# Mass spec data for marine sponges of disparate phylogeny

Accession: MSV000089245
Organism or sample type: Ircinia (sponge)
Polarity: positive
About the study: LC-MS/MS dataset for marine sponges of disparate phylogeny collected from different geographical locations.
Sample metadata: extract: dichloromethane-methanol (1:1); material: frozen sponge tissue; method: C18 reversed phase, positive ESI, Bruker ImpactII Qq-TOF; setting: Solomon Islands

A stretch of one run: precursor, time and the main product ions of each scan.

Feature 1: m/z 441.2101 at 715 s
# Mass,abundance
162.0552,0.110
179.0815,0.082
180.0898,0.074
191.0809,0.130
193.0972,0.032
205.0971,0.179
217.1334,0.113
219.1123,0.127
233.1283,0.052
234.1361,0.140
235.1406,0.031
303.0882,0.026
439.2132,0.057
439.3317,1.000

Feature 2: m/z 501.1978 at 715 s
# Mass,abundance
241.1336,0.074
245.0919,0.178
246.0996,0.631
247.1033,0.051
257.0919,0.751
257.1271,0.044
258.0946,0.066
259.1073,0.118
260.1140,0.035
271.1076,1.000
272.1118,0.136
283.1438,0.727
284.1473,0.083
285.1230,0.548
286.1269,0.071
299.1388,0.300
300.1467,0.619
301.1502,0.080
313.1552,0.195
381.2185,0.050
421.2425,0.080
501.1986,0.093

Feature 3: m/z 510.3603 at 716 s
# Mass,abundance
116.0704,0.133
137.0594,0.037
246.0984,0.052
247.1022,0.055
248.1047,0.037
257.0920,0.047
258.0964,0.043
259.0991,0.054
271.1089,0.057
272.1106,0.103
273.1145,0.049
283.1438,0.037
284.1472,0.054
285.1506,0.062
286.1265,0.039
287.1295,0.039
300.1443,0.045
301.1482,0.075
302.1530,0.040
507.3498,1.000
508.3520,0.245
510.3623,0.104

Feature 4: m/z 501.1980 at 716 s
# Mass,abundance
241.1337,0.066
245.0922,0.162
246.0995,0.584
247.1029,0.062
257.0917,0.717
257.1260,0.041
258.0946,0.092
259.1078,0.098
271.1076,1.000
272.1117,0.141
283.1436,0.654
284.1463,0.086
285.1229,0.516
286.1263,0.071
299.1389,0.263
300.1463,0.594
301.1494,0.085
313.1541,0.186
314.1601,0.033
381.2160,0.061
421.2409,0.083
501.1989,0.135

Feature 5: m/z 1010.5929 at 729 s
# Mass,abundance
244.1081,0.076
504.3580,1.000
505.3620,0.304
506.3650,0.065
548.3493,0.469
549.3525,0.184
550.3563,0.043

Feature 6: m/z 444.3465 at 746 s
# Mass,abundance
187.0863,1.000
188.0933,0.459
199.0860,0.659
201.1019,0.092
213.1016,0.966
214.1070,0.084
225.1385,0.580
227.1172,0.486
241.1329,0.443
242.1410,0.570
243.1470,0.101
311.2112,0.067
379.2744,0.185

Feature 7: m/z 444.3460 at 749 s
# Mass,abundance
187.0862,0.995
188.0932,0.471
199.0863,0.723
201.1025,0.083
213.1018,1.000
225.1378,0.575
227.1170,0.504
228.1213,0.082
241.1336,0.361
242.1412,0.767
243.1474,0.103
311.2122,0.090
379.2756,0.162

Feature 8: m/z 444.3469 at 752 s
# Mass,abundance
126.0544,0.166
187.0859,0.862
188.0939,0.390
199.0860,0.711
213.1017,1.000
214.1049,0.125
225.1379,0.519
227.1167,0.538
241.1331,0.432
242.1411,0.708
379.2756,0.183

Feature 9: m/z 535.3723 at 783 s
# Mass,abundance
89.0418,0.160
188.0944,0.053
231.0758,0.072
245.0929,0.046
269.1656,0.060
283.1805,0.352
284.1836,0.073
505.3426,0.093
532.4133,0.087
533.4128,0.222
535.3726,1.000

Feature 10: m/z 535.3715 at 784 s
# Mass,abundance
89.0420,0.192
231.0755,0.051
269.1644,0.077
283.1804,0.362
284.1835,0.068
505.3424,0.076
532.4130,0.090
533.4118,0.212
535.3712,1.000

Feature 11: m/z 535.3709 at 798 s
# Mass,abundance
89.0417,0.118
275.1202,0.017
275.1745,0.035
276.1280,0.078
283.1805,0.048
285.1600,0.017
287.1210,0.100
287.1735,0.022
288.1241,0.018
289.1359,0.015
301.1365,0.155
302.1401,0.030
313.1734,0.104
314.1759,0.026
315.1524,0.071
316.1552,0.015
328.2144,0.015
329.1689,0.033
330.1757,0.125
331.1781,0.025
533.4100,0.108
535.3710,1.000

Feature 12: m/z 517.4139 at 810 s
# Mass,abundance
105.0699,0.090
187.0869,0.077
188.0934,0.114
227.1180,0.127
241.1334,0.057
242.1407,0.247
243.1462,0.048
301.0742,0.055
311.2116,0.063
312.2185,0.059
436.2115,0.050
437.2128,0.077
439.2142,0.181
440.2175,0.054
477.2642,0.068
517.4154,1.000

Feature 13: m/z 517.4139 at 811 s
# Mass,abundance
105.0695,0.146
160.0761,0.049
187.0862,0.087
188.0937,0.131
227.1180,0.143
228.1207,0.037
235.0261,0.051
241.1340,0.049
242.1406,0.292
243.1468,0.061
253.0371,0.035
263.0316,0.041
269.1637,0.040
301.0724,0.037
311.2129,0.055
312.2188,0.045
437.2137,0.078
439.2137,0.186
440.2169,0.044
477.2634,0.066
517.4152,1.000

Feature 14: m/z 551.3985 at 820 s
# Mass,abundance
105.0696,0.010
188.0947,0.007
227.1177,0.008
242.1412,0.016
291.1490,0.018
292.1569,0.083
293.1599,0.014
303.1492,0.108
303.1842,0.007
304.1529,0.022
305.1641,0.020
317.1648,0.148
318.1685,0.036
329.2013,0.110
330.2047,0.027
331.1806,0.078
332.1841,0.020
345.1962,0.030
346.2035,0.134
347.2075,0.033
359.2125,0.007
551.3998,1.000

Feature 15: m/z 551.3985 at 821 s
# Mass,abundance
105.0695,0.009
188.0935,0.006
242.1409,0.011
291.1495,0.020
292.1566,0.074
293.1598,0.013
303.1487,0.112
303.1837,0.009
304.1523,0.022
305.1636,0.017
306.1697,0.007
317.1646,0.162
318.1684,0.039
329.2007,0.126
330.2038,0.030
331.1802,0.081
332.1834,0.021
345.1960,0.037
346.2034,0.139
347.2067,0.032
516.4007,0.006
551.3992,1.000

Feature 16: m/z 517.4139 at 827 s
# Mass,abundance
187.0864,0.011
188.0939,0.028
213.1023,0.011
227.1179,0.012
242.1407,0.017
257.1642,0.019
258.1723,0.072
259.1758,0.010
269.1646,0.130
270.1681,0.026
271.1798,0.016
283.1802,0.152
284.1843,0.033
295.2165,0.114
296.2199,0.021
297.1958,0.088
298.1994,0.017
311.2117,0.043
312.2193,0.133
313.2225,0.028
447.3376,0.013
517.4146,1.000

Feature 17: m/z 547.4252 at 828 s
# Mass,abundance
292.1560,0.585
303.1491,0.674
317.1652,1.000
318.1690,0.235
329.2017,0.674
331.1809,0.515
345.1959,0.259
346.2034,0.961
515.4014,0.219
544.4133,0.295
545.4178,0.315
547.4281,0.561

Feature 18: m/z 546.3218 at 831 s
# Mass,abundance
286.0722,0.513
303.1492,0.822
317.1646,1.000
329.2018,0.661
331.1791,0.531
346.2045,0.812
544.4131,0.440
546.3219,0.505

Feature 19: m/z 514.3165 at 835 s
# Mass,abundance
257.1649,0.113
258.1719,0.500
269.1644,0.729
269.1988,0.047
270.1684,0.056
271.1798,0.093
283.1800,1.000
284.1842,0.081
295.2166,0.801
296.2188,0.062
297.1957,0.544
298.1995,0.050
300.1219,0.101
302.1377,0.044
311.2114,0.205
312.2193,0.877
313.2221,0.064
447.3367,0.063
450.2631,0.140
452.2794,0.066
482.2895,0.189
483.2930,0.057

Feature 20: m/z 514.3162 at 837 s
# Mass,abundance
95.0855,0.039
257.1645,0.104
258.1725,0.438
269.1644,0.669
270.1683,0.063
271.1799,0.094
283.1801,1.000
284.1847,0.075
295.2165,0.729
296.2187,0.059
297.1960,0.553
300.1219,0.089
311.2120,0.189
312.2191,0.877
313.2229,0.059
447.3369,0.041
450.2636,0.142
451.2673,0.037
452.2795,0.054
482.2906,0.166
483.2947,0.060
511.3240,0.038

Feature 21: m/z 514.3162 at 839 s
# Mass,abundance
95.0850,0.046
257.1642,0.124
258.1726,0.485
269.1647,0.657
270.1683,0.045
271.1806,0.093
283.1801,1.000
284.1838,0.095
295.2163,0.790
296.2197,0.059
297.1958,0.542
298.1984,0.044
300.1228,0.120
311.2118,0.202
312.2191,0.822
313.2226,0.066
450.2635,0.184
451.2682,0.064
452.2794,0.088
482.2901,0.202
483.2937,0.057
511.3231,0.042

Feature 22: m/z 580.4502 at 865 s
# Mass,abundance
332.1993,0.035
346.2152,0.028
360.2328,0.088
375.2554,0.100
376.2594,0.029
422.3723,0.033
580.4513,1.000

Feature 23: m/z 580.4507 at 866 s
# Mass,abundance
332.2014,0.039
346.2169,0.030
358.2527,0.034
360.2327,0.115
361.2348,0.036
375.2567,0.084
376.2580,0.025
421.3680,0.037
422.3712,0.137
423.3750,0.033
577.4062,0.029
580.4521,1.000

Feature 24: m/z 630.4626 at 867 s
# Mass,abundance
81.0696,0.050
227.0814,0.435
228.0856,0.065
241.0963,0.119
259.1080,0.057
271.1072,0.112
281.1284,0.055
293.1282,0.073
294.1362,0.073
295.1429,0.102
363.2056,0.050
499.3326,0.384
500.3356,0.113
531.3580,0.168
532.3599,0.052
630.4630,1.000

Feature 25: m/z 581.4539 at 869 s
# Mass,abundance
176.1065,0.068
306.1852,0.058
321.2085,0.069
332.2023,0.078
346.2160,0.048
358.2533,0.064
360.2320,0.230
361.2361,0.052
375.2561,0.189
376.2606,0.072
423.3719,0.058
436.3597,0.060
579.4172,0.132
581.4556,1.000

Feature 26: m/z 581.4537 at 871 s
# Mass,abundance
163.0751,0.097
176.1060,0.128
332.2006,0.061
346.2159,0.060
358.2529,0.058
360.2326,0.253
361.2338,0.087
375.2552,0.214
376.2586,0.062
423.3726,0.079
436.3579,0.130
579.4160,0.194
581.4540,1.000

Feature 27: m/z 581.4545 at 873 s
# Mass,abundance
163.0753,0.076
176.1075,0.101
321.2060,0.061
323.1262,0.062
332.2014,0.084
346.2178,0.076
358.2511,0.074
360.2319,0.277
375.2549,0.166
376.2575,0.066
423.3740,0.070
436.3580,0.119
579.4160,0.185
581.4546,1.000

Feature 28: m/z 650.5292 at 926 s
# Mass,abundance
81.0691,0.015
224.1071,0.017
226.1226,0.017
237.1156,0.028
238.1211,0.013
240.1380,0.021
294.1855,0.046
295.1892,0.015
362.2463,0.018
390.2787,0.027
428.2956,0.012
428.3300,0.024
445.3318,0.019
498.3722,0.120
499.3758,0.049
500.3854,0.014
650.5289,1.000

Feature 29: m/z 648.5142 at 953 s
# Mass,abundance
81.0700,0.030
95.0859,0.020
226.1227,0.060
250.1230,0.039
277.1467,0.013
290.1545,0.032
292.1696,0.577
293.1732,0.118
294.1782,0.019
360.2326,0.201
361.2354,0.055
376.2615,0.015
402.2786,0.022
428.2959,0.056
429.2975,0.017
442.3110,0.025
494.3423,0.015
496.3576,0.173
497.3614,0.057
498.3709,0.044
646.4985,0.035
648.5140,1.000

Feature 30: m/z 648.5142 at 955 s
# Mass,abundance
81.0702,0.033
95.0853,0.020
226.1226,0.072
250.1224,0.036
277.1457,0.015
290.1538,0.039
292.1695,0.608
293.1731,0.126
294.1792,0.022
360.2325,0.211
361.2370,0.051
376.2639,0.017
402.2796,0.024
428.2944,0.050
429.3011,0.018
442.3113,0.024
496.3577,0.196
497.3618,0.073
498.3719,0.073
499.3779,0.020
646.4974,0.019
648.5140,1.000
